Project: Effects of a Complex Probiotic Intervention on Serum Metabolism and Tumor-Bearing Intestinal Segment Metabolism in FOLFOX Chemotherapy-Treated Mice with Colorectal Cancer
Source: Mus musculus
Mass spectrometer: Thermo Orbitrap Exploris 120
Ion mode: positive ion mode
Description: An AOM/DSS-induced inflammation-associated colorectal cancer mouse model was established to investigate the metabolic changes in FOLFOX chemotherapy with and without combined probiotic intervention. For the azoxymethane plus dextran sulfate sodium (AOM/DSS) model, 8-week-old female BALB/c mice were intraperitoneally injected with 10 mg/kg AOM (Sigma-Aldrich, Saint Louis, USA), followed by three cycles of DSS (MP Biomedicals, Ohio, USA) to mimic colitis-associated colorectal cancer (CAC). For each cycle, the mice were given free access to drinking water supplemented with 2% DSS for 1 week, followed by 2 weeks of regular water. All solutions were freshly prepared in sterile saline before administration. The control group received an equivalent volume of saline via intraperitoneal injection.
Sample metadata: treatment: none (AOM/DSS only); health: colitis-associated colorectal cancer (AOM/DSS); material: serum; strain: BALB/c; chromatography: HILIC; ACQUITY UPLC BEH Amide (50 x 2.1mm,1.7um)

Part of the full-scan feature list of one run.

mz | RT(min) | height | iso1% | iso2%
352.151 | 2.10 | 1.7e5 | - | -
356.243 | 2.10 | 1.6e5 | - | -
149.071 | 2.10 | 1.5e5 | - | -
762.594 | 2.10 | 1.4e5 | - | -
137.107 | 2.10 | 1.2e5 | - | -
789.617 | 2.10 | 1.1e5 | - | -
170.012 | 2.10 | 1.1e5 | - | -
147.055 | 2.10 | 8.9e4 | - | -
438.379 | 2.10 | 8.6e4 | - | -
835.605 | 2.10 | 8.1e4 | - | -
226.180 | 2.10 | 7.9e4 | - | -
127.087 | 2.10 | 6.5e4 | - | -
319.126 | 2.12 | 1.1e6 | 14 | -
582.318 | 2.12 | 9.8e5 | 35 | -
598.290 | 2.12 | 7.6e5 | 23 | -
335.100 | 2.12 | 6.1e5 | 16 | -
439.365 | 2.12 | 5.4e5 | - | -
716.436 | 2.12 | 2.9e5 | 90 | -
132.077 | 2.12 | 1.0e5 | - | -
88.051 | 2.12 | 1.0e5 | - | -
342.202 | 2.12 | 9.5e4 | - | -
72.044 | 2.12 | 6.5e4 | - | -
145.097 | 2.12 | 6.5e4 | - | -
109.040 | 2.12 | 6.4e4 | - | -
562.350 | 2.13 | 2.6e6 | 29 | 10
279.134 | 2.13 | 1.7e6 | - | -
524.277 | 2.13 | 6.8e5 | - | -
258.108 | 2.13 | 3.8e5 | - | -
126.066 | 2.13 | 3.5e5 | - | -
549.320 | 2.13 | 3.3e5 | 52 | -
97.076 | 2.13 | 3.3e5 | - | -
554.382 | 2.13 | 2.4e5 | - | -
130.065 | 2.13 | 1.9e5 | - | -
177.066 | 2.13 | 1.3e5 | - | -
113.046 | 2.13 | 7.7e4 | - | -
512.371 | 2.14 | 1.3e6 | 30 | -
274.274 | 2.14 | 4.3e5 | - | -
510.320 | 2.14 | 2.8e5 | - | -
206.118 | 2.14 | 1.7e5 | - | -
273.181 | 2.14 | 1.7e5 | - | -
111.092 | 2.14 | 1.7e5 | - | -
276.090 | 2.14 | 1.2e5 | - | -
180.066 | 2.14 | 1.2e5 | - | -
195.123 | 2.14 | 7.8e4 | - | -
796.526 | 2.14 | 7.7e4 | - | -
643.455 | 2.14 | 6.6e4 | - | -
578.322 | 2.15 | 8.2e5 | - | -
186.112 | 2.15 | 3.6e5 | - | -
382.259 | 2.15 | 2.9e5 | 24 | -
738.449 | 2.15 | 2.6e5 | 62 | -
158.129 | 2.15 | 2.0e5 | - | -
135.092 | 2.15 | 1.7e5 | - | -
780.552 | 2.15 | 1.4e5 | 47 | -
181.109 | 2.15 | 1.3e5 | - | -
638.500 | 2.15 | 9.9e4 | - | -
532.337 | 2.15 | 8.5e4 | - | -
536.335 | 2.16 | 2.8e6 | 27 | -
500.277 | 2.16 | 9.5e5 | 28 | -
125.071 | 2.16 | 9.4e5 | 7 | -
150.064 | 2.16 | 7.1e5 | - | -
413.349 | 2.16 | 6.7e5 | - | -
216.113 | 2.16 | 3.1e5 | - | -
166.038 | 2.16 | 2.5e5 | - | -
143.082 | 2.16 | 2.4e5 | - | -
199.087 | 2.16 | 2.4e5 | - | -
600.331 | 2.16 | 1.3e5 | - | -
574.291 | 2.16 | 1.3e5 | - | -
140.082 | 2.16 | 9.5e4 | - | -
146.092 | 2.16 | 7.7e4 | - | -
299.118 | 2.16 | 7.2e4 | - | -
160.133 | 2.17 | 2.7e6 | 8 | -
526.351 | 2.17 | 5.0e5 | - | -
273.048 | 2.17 | 3.7e5 | - | -
508.340 | 2.17 | 3.3e5 | - | -
257.074 | 2.17 | 2.2e5 | - | -
760.462 | 2.17 | 2.2e5 | 74 | -
274.201 | 2.17 | 1.8e5 | - | -
139.048 | 2.17 | 1.5e5 | - | -
284.186 | 2.17 | 8.3e4 | - | -
358.259 | 2.18 | 1.9e6 | 21 | -
333.171 | 2.18 | 5.6e5 | 21 | -
316.144 | 2.18 | 4.8e5 | - | -
189.113 | 2.18 | 1.3e5 | - | -
281.159 | 2.18 | 7.0e4 | - | -
534.318 | 2.20 | 9.7e5 | 27 | -
426.321 | 2.20 | 9.2e5 | 28 | -
550.291 | 2.20 | 3.8e5 | 29 | -
99.092 | 2.20 | 2.5e5 | - | -
373.274 | 2.20 | 2.1e5 | - | -
782.475 | 2.20 | 1.7e5 | 76 | -
355.263 | 2.20 | 1.7e5 | - | -
265.118 | 2.20 | 1.2e5 | - | -
259.115 | 2.20 | 1.2e5 | - | -
224.074 | 2.20 | 1.2e5 | - | -
138.077 | 2.20 | 1.0e5 | - | -
168.065 | 2.20 | 9.7e4 | - | -
168.074 | 2.20 | 9.6e4 | - | -
237.133 | 2.20 | 6.9e4 | - | -
303.142 | 2.20 | 6.7e4 | - | -
588.293 | 2.20 | 6.4e4 | - | -
498.319 | 2.21 | 1.7e6 | 27 | -
538.351 | 2.21 | 1.0e6 | 28 | -
372.274 | 2.21 | 1.2e5 | - | -
150.055 | 2.21 | 7.2e4 | - | -
642.154 | 2.21 | 7.2e4 | - | -
576.330 | 2.22 | 2.7e5 | 27 | -
376.142 | 2.22 | 2.4e5 | - | -
146.027 | 2.23 | 1.7e6 | 6 | 4
185.071 | 2.23 | 8.9e5 | 11 | -
202.098 | 2.23 | 7.8e5 | 12 | -
87.055 | 2.23 | 2.7e5 | - | -
180.102 | 2.23 | 1.9e5 | - | -
804.488 | 2.23 | 1.1e5 | 95 | -
458.348 | 2.23 | 9.7e4 | - | -
164.082 | 2.23 | 9.6e4 | - | -
527.995 | 2.23 | 9.3e4 | - | -
204.077 | 2.23 | 7.1e4 | - | -
70.029 | 2.24 | 7.0e5 | 6 | -
205.097 | 2.24 | 5.4e5 | - | -
255.080 | 2.24 | 3.0e5 | - | -
129.102 | 2.24 | 1.7e5 | - | -
340.137 | 2.24 | 1.3e5 | - | -
578.346 | 2.24 | 1.2e5 | - | -
250.147 | 2.24 | 1.1e5 | - | -
512.985 | 2.24 | 8.4e4 | - | -
111.066 | 2.24 | 6.4e4 | - | -
131.082 | 2.25 | 9.8e5 | - | -
330.228 | 2.25 | 4.3e5 | - | -
470.288 | 2.25 | 2.9e5 | - | -
538.387 | 2.25 | 2.1e5 | - | -
542.338 | 2.25 | 1.3e5 | 105 | -
335.222 | 2.25 | 1.2e5 | - | -
100.076 | 2.25 | 9.9e4 | - | -
195.113 | 2.25 | 7.4e4 | - | -
282.049 | 2.27 | 2.1e6 | 9 | 6
266.075 | 2.27 | 2.0e6 | 10 | -
130.098 | 2.27 | 6.7e5 | - | -
97.040 | 2.27 | 6.2e5 | - | -
509.160 | 2.27 | 4.2e5 | - | -
81.045 | 2.27 | 4.0e5 | - | -
557.012 | 2.27 | 2.2e5 | 51 | -
552.330 | 2.27 | 1.9e5 | - | -
527.661 | 2.27 | 1.4e5 | - | -
571.687 | 2.27 | 1.3e5 | 75 | -
272.186 | 2.27 | 1.3e5 | - | -
114.128 | 2.27 | 1.2e5 | - | -
170.129 | 2.27 | 8.8e4 | - | -
85.029 | 2.27 | 8.7e4 | - | -
602.346 | 2.27 | 8.1e4 | - | -
213.123 | 2.27 | 7.1e4 | - | -
121.032 | 2.27 | 6.7e4 | - | -
367.026 | 2.27 | 6.7e4 | - | -
194.037 | 2.28 | 1.5e6 | - | -
211.063 | 2.28 | 6.4e5 | - | -
144.066 | 2.28 | 5.2e5 | - | -
196.034 | 2.28 | 4.7e5 | - | -
474.225 | 2.28 | 2.6e5 | - | -
102.066 | 2.28 | 1.9e5 | - | -
206.118 | 2.28 | 1.7e5 | - | -
172.097 | 2.28 | 1.6e5 | - | -
267.059 | 2.28 | 1.5e5 | - | -
184.108 | 2.28 | 9.6e4 | - | -
357.153 | 2.28 | 9.2e4 | - | -
402.285 | 2.29 | 1.1e6 | - | -
400.269 | 2.29 | 5.7e5 | 22 | -
152.071 | 2.29 | 2.1e5 | - | -
374.072 | 2.29 | 7.3e4 | - | -
586.363 | 2.29 | 6.8e4 | 99 | -
111.060 | 2.29 | 6.6e4 | - | -
175.063 | 2.30 | 5.1e5 | - | -
150.077 | 2.30 | 2.1e5 | - | -
158.118 | 2.30 | 1.3e5 | - | -
776.581 | 2.30 | 9.7e4 | - | -
412.306 | 2.30 | 8.2e4 | - | -
826.501 | 2.30 | 8.0e4 | 85 | -
328.212 | 2.30 | 7.3e4 | - | -
498.356 | 2.31 | 1.1e6 | - | -
258.170 | 2.31 | 3.9e5 | - | -
294.170 | 2.31 | 3.8e5 | - | -
120.056 | 2.31 | 1.4e5 | - | -
285.131 | 2.31 | 1.1e5 | - | -
348.156 | 2.31 | 7.6e4 | - | -
258.109 | 2.33 | 3.2e5 | - | -
153.063 | 2.33 | 3.0e5 | - | -
845.674 | 2.33 | 2.6e5 | 49 | -
236.165 | 2.33 | 2.3e5 | - | -
398.254 | 2.33 | 1.9e5 | - | -
87.092 | 2.34 | 2.4e5 | - | -
119.064 | 2.34 | 1.5e5 | - | -
554.345 | 2.34 | 1.1e5 | - | -
129.102 | 2.35 | 4.9e5 | - | -
292.949 | 2.35 | 1.3e5 | - | -
250.038 | 2.35 | 1.1e5 | - | -
108.048 | 2.35 | 9.7e4 | - | -
284.149 | 2.35 | 6.7e4 | - | -
254.993 | 2.35 | 6.6e4 | - | -
70.065 | 2.36 | 1.5e6 | - | -
316.212 | 2.36 | 4.2e5 | 18 | -
817.643 | 2.36 | 2.2e5 | - | -
176.082 | 2.36 | 1.3e5 | - | -
